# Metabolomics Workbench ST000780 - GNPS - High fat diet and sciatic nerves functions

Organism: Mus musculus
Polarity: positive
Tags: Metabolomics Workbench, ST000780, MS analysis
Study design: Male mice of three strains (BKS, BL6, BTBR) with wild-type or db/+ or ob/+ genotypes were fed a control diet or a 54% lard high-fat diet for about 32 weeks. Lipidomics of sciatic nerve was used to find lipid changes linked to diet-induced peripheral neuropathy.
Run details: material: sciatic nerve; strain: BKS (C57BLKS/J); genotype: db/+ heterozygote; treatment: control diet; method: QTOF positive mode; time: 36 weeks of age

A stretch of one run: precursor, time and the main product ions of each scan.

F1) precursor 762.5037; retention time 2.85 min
184.0727 (I=28); 295.1941 (I=218); 313.2066 (I=34); 369.2306 (I=80); 387.2415 (I=49); 388.2461 (I=25); 431.2632 (I=24); 432.2258 (I=700); 625.4641 (I=46); 626.4719 (I=67); 699.4977 (I=47); 700.5082 (I=193); 702.5111 (I=38); 762.5059 (I=999)

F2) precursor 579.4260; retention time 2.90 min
89.0618 (I=86); 133.0864 (I=59); 177.1113 (I=55); 265.1719 (I=31); 341.7767 (I=39); 353.2714 (I=23); 385.2275 (I=88); 441.2684 (I=23); 458.2023 (I=32); 458.9974 (I=29); 519.2524 (I=133); 519.2797 (I=50); 570.9081 (I=302); 579.4269 (I=999)

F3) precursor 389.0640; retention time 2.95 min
116.9681 (I=266); 134.9787 (I=34); 195.0361 (I=999); 371.0547 (I=188); 389.0661 (I=62)

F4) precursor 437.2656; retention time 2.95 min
59.0634 (I=320); 59.0738 (I=91); 100.1078 (I=10); 124.9973 (I=22); 172.1116 (I=39); 195.0370 (I=55); 256.9642 (I=296); 256.9925 (I=32); 314.9946 (I=35); 316.9941 (I=88); 377.2389 (I=144); 402.3372 (I=119); 437.2600 (I=999)

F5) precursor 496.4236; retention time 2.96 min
89.0619 (I=93); 133.0863 (I=99); 184.0712 (I=267); 195.1257 (I=49); 239.1445 (I=60); 283.1774 (I=396); 355.3161 (I=100); 355.3274 (I=127); 408.4171 (I=172); 452.3757 (I=120); 478.3327 (I=77); 479.3937 (I=61); 479.4886 (I=101); 496.4172 (I=999)

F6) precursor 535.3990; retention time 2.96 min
89.0600 (I=60); 116.9684 (I=57); 133.0863 (I=119); 177.1132 (I=87); 195.0377 (I=139); 394.3385 (I=248); 406.2496 (I=40); 407.8278 (I=33); 414.7656 (I=66); 414.9656 (I=22); 455.0678 (I=23); 517.3389 (I=49); 526.8868 (I=567); 535.3987 (I=999)

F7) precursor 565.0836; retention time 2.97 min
116.9672 (I=37); 195.0355 (I=246); 268.9500 (I=20); 310.9949 (I=33); 329.0076 (I=105); 353.0421 (I=35); 371.0525 (I=999); 443.2228 (I=28); 444.2253 (I=117); 462.2372 (I=22); 466.3288 (I=51); 504.2703 (I=34); 505.2802 (I=146); 565.0775 (I=77)

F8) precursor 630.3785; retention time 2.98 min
100.1119 (I=180); 119.0848 (I=117); 133.0653 (I=34); 263.1260 (I=60); 307.1156 (I=16); 397.2005 (I=69); 411.1783 (I=25); 526.2521 (I=17); 531.2703 (I=550); 630.3726 (I=999)

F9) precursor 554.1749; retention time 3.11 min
73.0475 (I=36); 207.0311 (I=121); 223.0643 (I=278); 266.9991 (I=211); 281.0510 (I=239); 297.0836 (I=67); 341.0171 (I=50); 355.0692 (I=745); 371.1004 (I=999); 420.1862 (I=48); 445.1206 (I=31); 519.1394 (I=62); 537.1528 (I=75); 554.1725 (I=182)

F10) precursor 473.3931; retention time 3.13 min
59.0639 (I=37); 70.0682 (I=45); 88.0767 (I=739); 116.9675 (I=46); 173.1337 (I=26); 195.0344 (I=241); 237.0847 (I=45); 244.1890 (I=55); 279.0900 (I=120); 293.0045 (I=15); 390.9611 (I=30); 413.2731 (I=18); 473.3924 (I=999)

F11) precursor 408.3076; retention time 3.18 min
81.0204 (I=141); 149.0245 (I=120); 150.0888 (I=73); 178.1172 (I=87); 195.1254 (I=96); 206.1501 (I=91); 220.1676 (I=74); 221.1738 (I=587); 250.1784 (I=999); 266.1726 (I=292); 362.3019 (I=178); 391.2953 (I=68); 406.2902 (I=207); 408.3076 (I=722)

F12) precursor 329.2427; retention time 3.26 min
62.0646 (I=25); 75.0249 (I=14); 98.9848 (I=8); 195.0357 (I=22); 312.2968 (I=71); 329.2427 (I=999)

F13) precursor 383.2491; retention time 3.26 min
309.2147 (I=20); 323.2253 (I=999); 324.2310 (I=26); 341.2372 (I=130); 383.2523 (I=216)

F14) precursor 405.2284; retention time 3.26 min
59.0625 (I=25); 116.9661 (I=35); 131.0679 (I=33); 132.0698 (I=25); 149.0248 (I=27); 195.0374 (I=208); 313.2763 (I=26); 314.2848 (I=51); 323.2265 (I=250); 345.2200 (I=128); 370.3024 (I=56); 388.3149 (I=122); 405.2299 (I=999)

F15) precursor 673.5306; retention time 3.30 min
195.0335 (I=33); 315.2328 (I=38); 328.1905 (I=29); 328.3134 (I=22); 329.1423 (I=34); 329.2429 (I=999); 329.3344 (I=24); 367.2897 (I=204); 389.2636 (I=86); 673.5319 (I=611)

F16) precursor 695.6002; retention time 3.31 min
217.0196 (I=92); 217.0298 (I=27); 350.3066 (I=228); 351.3091 (I=999); 368.2890 (I=26); 411.0452 (I=98); 517.2614 (I=22); 580.5325 (I=39); 695.5981 (I=122)

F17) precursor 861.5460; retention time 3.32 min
232.9823 (I=54); 293.0105 (I=18); 325.0272 (I=49); 325.0386 (I=17); 503.2357 (I=230); 517.2534 (I=495); 517.3160 (I=16); 535.2661 (I=16); 559.2903 (I=17); 577.2733 (I=599); 676.6440 (I=16); 801.5034 (I=88); 801.5289 (I=19); 861.5433 (I=999)

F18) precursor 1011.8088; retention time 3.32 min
309.2051 (I=56); 665.4189 (I=44); 667.5147 (I=999); 685.5306 (I=28); 727.4714 (I=21); 727.5403 (I=139); 951.7798 (I=81); 1011.8047 (I=840)

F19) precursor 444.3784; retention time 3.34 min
59.0629 (I=697); 100.1128 (I=102); 310.2195 (I=45); 323.2257 (I=27); 324.2286 (I=65); 384.2448 (I=17); 444.3804 (I=999)

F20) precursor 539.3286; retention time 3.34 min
116.9683 (I=113); 195.0361 (I=999); 309.2118 (I=29); 309.2191 (I=38); 323.2278 (I=58); 367.2951 (I=41); 419.2258 (I=33); 443.2584 (I=34); 443.2777 (I=23); 479.2166 (I=24); 539.3291 (I=100)

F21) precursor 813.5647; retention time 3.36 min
124.9975 (I=23); 133.0913 (I=49); 177.1093 (I=27); 184.0733 (I=419); 184.0983 (I=41); 217.0205 (I=25); 427.0117 (I=18); 428.0353 (I=11); 485.4249 (I=22); 628.5384 (I=102); 753.4424 (I=93); 753.5352 (I=14); 796.5349 (I=43); 813.5682 (I=999)

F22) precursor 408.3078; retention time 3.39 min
81.0197 (I=168); 149.0253 (I=139); 164.1047 (I=98); 178.1201 (I=79); 192.1338 (I=72); 206.1501 (I=115); 220.1660 (I=133); 221.1746 (I=865); 248.1631 (I=71); 249.1726 (I=77); 250.1774 (I=999); 266.1727 (I=297); 362.3034 (I=220); 408.3095 (I=537)

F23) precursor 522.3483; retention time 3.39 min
83.0886 (I=45); 116.9696 (I=97); 165.0576 (I=94); 184.0687 (I=364); 195.0367 (I=999); 522.3439 (I=238)

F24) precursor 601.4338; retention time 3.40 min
59.0627 (I=138); 89.0625 (I=15); 195.0372 (I=44); 413.3172 (I=339); 456.4619 (I=50); 481.2149 (I=309); 525.3692 (I=90); 525.3805 (I=54); 541.2052 (I=36); 541.3474 (I=27); 542.3353 (I=36); 543.3612 (I=73); 543.3926 (I=55); 601.4305 (I=999)

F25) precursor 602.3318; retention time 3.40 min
59.0616 (I=154); 128.9533 (I=72); 150.0889 (I=52); 195.0401 (I=29); 217.0202 (I=680); 221.1761 (I=172); 250.1721 (I=383); 362.3007 (I=240); 408.3108 (I=999); 414.3338 (I=86); 540.2437 (I=245); 543.2640 (I=270); 543.2881 (I=147); 602.3313 (I=734)

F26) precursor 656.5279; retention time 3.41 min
133.0840 (I=49); 177.1187 (I=43); 219.1788 (I=78); 221.1408 (I=24); 338.0251 (I=24); 415.2642 (I=85); 572.3744 (I=34); 583.3314 (I=45); 583.3685 (I=164); 639.3131 (I=619); 639.4241 (I=426); 639.4839 (I=53); 639.5101 (I=101); 656.5305 (I=999)

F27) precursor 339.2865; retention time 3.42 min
98.9802 (I=40); 101.1143 (I=19); 114.9604 (I=33); 116.9681 (I=27); 158.9941 (I=124); 195.0291 (I=26); 195.0413 (I=30); 216.9359 (I=18); 218.9287 (I=27); 219.0160 (I=134); 256.9648 (I=67); 274.9828 (I=20); 278.9074 (I=21); 339.2861 (I=999)

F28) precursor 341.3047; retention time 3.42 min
57.0711 (I=122); 59.0631 (I=999); 81.0709 (I=65); 91.0587 (I=34); 95.0847 (I=105); 152.0588 (I=200); 165.0713 (I=162); 171.0574 (I=235); 229.0414 (I=163); 265.0664 (I=234); 296.2903 (I=62)

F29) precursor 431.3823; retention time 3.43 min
116.9670 (I=201); 134.9783 (I=35); 195.0355 (I=759); 237.0833 (I=999); 312.3163 (I=21); 317.3221 (I=57); 371.2214 (I=31); 413.3221 (I=85); 431.3847 (I=144)

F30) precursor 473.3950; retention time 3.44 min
59.0616 (I=190); 70.0676 (I=39); 88.0768 (I=424); 116.9673 (I=264); 195.0337 (I=589); 228.2038 (I=93); 237.0814 (I=130); 279.0952 (I=741); 353.2455 (I=159); 413.2480 (I=62); 413.2624 (I=31); 473.3926 (I=999)

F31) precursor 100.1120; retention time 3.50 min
53.0406 (I=58); 55.0574 (I=999); 83.0877 (I=658); 100.1140 (I=506)

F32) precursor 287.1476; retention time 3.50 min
59.0762 (I=195); 69.0307 (I=53); 113.0571 (I=999); 116.9688 (I=584); 152.9525 (I=354); 184.1684 (I=603); 186.0095 (I=260); 199.0589 (I=179); 252.1693 (I=404); 252.1973 (I=303); 270.2423 (I=627)

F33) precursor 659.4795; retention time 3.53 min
89.0604 (I=27); 133.0860 (I=42); 177.1122 (I=32); 221.1369 (I=19); 265.1673 (I=10); 353.2174 (I=14); 385.3670 (I=11); 397.2406 (I=11); 516.3109 (I=9); 524.8228 (I=13); 574.3890 (I=14); 650.9702 (I=152); 657.3736 (I=13); 659.4813 (I=999)

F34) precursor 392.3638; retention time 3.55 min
59.0619 (I=551); 71.0852 (I=38); 113.0605 (I=168); 113.1348 (I=100); 116.9678 (I=97); 149.0235 (I=999); 150.0272 (I=564); 167.0336 (I=201); 168.0378 (I=68); 271.9416 (I=161); 280.1556 (I=101); 375.2480 (I=44); 375.3081 (I=44); 392.3658 (I=72)

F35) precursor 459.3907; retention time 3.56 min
59.0633 (I=372); 100.1127 (I=999); 101.1159 (I=445); 195.0316 (I=218); 323.2332 (I=585); 324.2271 (I=187); 325.2193 (I=211); 325.2380 (I=282); 341.2374 (I=96); 371.1746 (I=50); 397.2610 (I=52); 459.3964 (I=383)

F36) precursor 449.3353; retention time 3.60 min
59.0628 (I=419); 116.9677 (I=167); 129.0532 (I=128); 195.0331 (I=310); 214.9722 (I=83); 255.0009 (I=158); 341.3069 (I=235); 342.3099 (I=740); 368.3578 (I=81); 388.9709 (I=125); 414.3328 (I=999); 431.0139 (I=264); 432.3421 (I=939); 449.3337 (I=350)

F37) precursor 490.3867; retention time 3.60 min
59.0609 (I=37); 100.1139 (I=999); 195.0382 (I=100); 355.2870 (I=134); 410.3408 (I=48); 455.3550 (I=254); 455.3656 (I=152)

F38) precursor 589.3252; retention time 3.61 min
59.0642 (I=137); 100.1163 (I=12); 101.1154 (I=16); 195.0393 (I=37); 201.0419 (I=85); 219.0523 (I=6); 323.2242 (I=14); 395.0730 (I=170); 459.3618 (I=25); 529.2988 (I=27); 531.2919 (I=73); 587.4778 (I=19); 589.3252 (I=999)

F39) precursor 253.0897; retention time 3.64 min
59.0628 (I=406); 114.9522 (I=26); 116.9679 (I=698); 134.9773 (I=50); 152.9887 (I=31); 195.0357 (I=999); 253.0905 (I=116)

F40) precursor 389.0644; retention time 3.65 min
116.9684 (I=281); 134.9785 (I=38); 195.0363 (I=999); 371.0548 (I=201); 389.0639 (I=63)

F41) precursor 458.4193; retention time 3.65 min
83.0866 (I=33); 100.1124 (I=635); 323.2249 (I=272); 324.2282 (I=999); 341.2366 (I=79); 342.2410 (I=141); 346.9391 (I=46); 398.2749 (I=85); 423.3628 (I=29); 440.3539 (I=22); 458.4170 (I=351)

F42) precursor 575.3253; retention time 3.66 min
217.0175 (I=999); 381.2935 (I=105); 457.2823 (I=30); 575.3221 (I=315)

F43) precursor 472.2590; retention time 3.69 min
127.9661 (I=25); 157.9816 (I=36); 195.0449 (I=41); 205.9883 (I=21); 206.0004 (I=104); 336.1826 (I=27); 338.2011 (I=490); 341.2972 (I=27); 341.3081 (I=205); 356.2103 (I=42); 356.2350 (I=42); 412.2503 (I=75); 454.2409 (I=79); 472.2623 (I=999)

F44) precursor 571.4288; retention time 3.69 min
89.0604 (I=63); 133.0857 (I=108); 177.1117 (I=87); 195.1281 (I=28); 221.1375 (I=41); 341.3485 (I=37); 353.2301 (I=21); 377.8025 (I=34); 554.4084 (I=24); 562.9156 (I=370); 562.9392 (I=69); 569.6128 (I=24); 569.6403 (I=18); 571.4293 (I=999)

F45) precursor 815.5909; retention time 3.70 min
323.2253 (I=261); 341.2380 (I=30); 397.2621 (I=114); 415.2737 (I=62); 457.2834 (I=999); 663.5224 (I=108); 681.5334 (I=118); 755.5690 (I=416); 815.5906 (I=836)

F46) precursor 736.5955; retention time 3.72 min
267.2675 (I=76); 323.2244 (I=72); 341.3051 (I=315); 342.3080 (I=410); 343.3118 (I=231); 359.3166 (I=378); 360.3196 (I=609); 361.3216 (I=402); 376.3407 (I=222); 377.3459 (I=317); 378.2900 (I=999); 378.3478 (I=212); 557.4440 (I=985); 736.6023 (I=159)

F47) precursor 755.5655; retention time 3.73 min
323.2253 (I=351); 341.2389 (I=60); 341.3069 (I=30); 342.3093 (I=76); 343.3113 (I=26); 360.3148 (I=47); 397.2717 (I=735); 415.2722 (I=227); 480.2833 (I=35); 498.2912 (I=31); 576.4057 (I=27); 663.5187 (I=233); 681.5350 (I=252); 755.5724 (I=999)

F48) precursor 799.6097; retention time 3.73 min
175.0450 (I=41); 399.2946 (I=141); 423.3086 (I=60); 440.9782 (I=148); 441.1724 (I=24); 441.3061 (I=999); 441.9896 (I=57); 665.5575 (I=219); 708.2468 (I=40); 721.5750 (I=48); 739.5931 (I=796); 799.6146 (I=598)

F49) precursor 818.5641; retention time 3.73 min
323.2268 (I=209); 341.2382 (I=26); 397.2645 (I=72); 415.2751 (I=20); 460.2585 (I=781); 663.5229 (I=30); 681.5280 (I=30); 755.5648 (I=35); 756.5815 (I=42); 758.5815 (I=17); 818.5673 (I=999)

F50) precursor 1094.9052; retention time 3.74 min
359.3154 (I=29); 360.3165 (I=27); 376.3431 (I=46); 377.3431 (I=37); 378.2898 (I=241); 557.4429 (I=999); 557.9450 (I=95); 736.5962 (I=371); 737.0965 (I=58); 915.7539 (I=95)

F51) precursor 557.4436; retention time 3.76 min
131.0015 (I=31); 223.0492 (I=58); 245.1588 (I=93); 323.2271 (I=254); 341.2354 (I=28); 341.3044 (I=32); 378.2899 (I=999); 397.2654 (I=22); 415.2710 (I=108); 557.4439 (I=756)

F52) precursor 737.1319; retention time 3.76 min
245.1587 (I=58); 323.2272 (I=91); 341.3065 (I=67); 342.3093 (I=78); 343.3107 (I=47); 359.3138 (I=50); 360.3202 (I=95); 361.3224 (I=63); 377.3468 (I=48); 378.2897 (I=746); 378.7915 (I=671); 415.2725 (I=60); 557.4435 (I=474); 557.9452 (I=999)

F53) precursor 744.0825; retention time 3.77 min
338.1970 (I=176); 341.3053 (I=165); 381.2988 (I=490); 384.3213 (I=99); 385.7790 (I=534); 412.2393 (I=133); 430.2454 (I=263); 441.3296 (I=135); 442.3354 (I=133); 486.2813 (I=190); 504.2808 (I=171); 564.9311 (I=999); 708.6067 (I=428); 744.0792 (I=176)

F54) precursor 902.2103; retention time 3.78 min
323.2309 (I=78); 397.2570 (I=46); 415.2778 (I=120); 630.5766 (I=37); 663.5143 (I=25); 681.5226 (I=244); 690.5666 (I=843); 690.6131 (I=39); 722.9389 (I=79); 723.0706 (I=999); 755.5658 (I=112); 755.5964 (I=99); 778.5389 (I=64); 902.2217 (I=359)

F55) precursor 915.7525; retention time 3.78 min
378.2888 (I=464); 557.4430 (I=999); 557.9476 (I=22); 736.5956 (I=262); 855.4934 (I=22)

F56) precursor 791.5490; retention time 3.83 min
323.2256 (I=177); 341.2363 (I=22); 379.2540 (I=7); 397.2624 (I=89); 415.2733 (I=87); 433.2401 (I=83); 489.3111 (I=20); 605.5486 (I=10); 606.5526 (I=85); 663.5227 (I=142); 681.5335 (I=187); 718.4858 (I=7); 755.5702 (I=271); 791.5460 (I=999)

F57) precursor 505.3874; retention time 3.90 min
57.0706 (I=119); 89.0624 (I=171); 133.0864 (I=162); 155.1021 (I=109); 177.1123 (I=210); 195.0373 (I=359); 311.1151 (I=155); 311.2321 (I=310); 336.1820 (I=193); 338.2041 (I=194); 370.7415 (I=169); 400.9876 (I=176); 496.8802 (I=912); 505.3909 (I=999)

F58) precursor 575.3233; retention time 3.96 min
195.0349 (I=24); 217.0180 (I=999); 381.2983 (I=75); 457.2888 (I=30); 513.1782 (I=57); 515.1700 (I=34); 515.2349 (I=28); 575.3245 (I=381)

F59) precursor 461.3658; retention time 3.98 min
59.0638 (I=97); 89.0609 (I=224); 126.1156 (I=89); 133.0845 (I=128); 177.1151 (I=175); 195.0434 (I=147); 280.9318 (I=106); 324.2313 (I=161); 324.2453 (I=133); 327.2097 (I=434); 401.2721 (I=201); 444.3453 (I=234); 452.8513 (I=999); 461.3596 (I=583)

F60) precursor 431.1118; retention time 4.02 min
116.9680 (I=150); 134.9804 (I=31); 195.0356 (I=660); 237.0834 (I=999); 431.1065 (I=130)
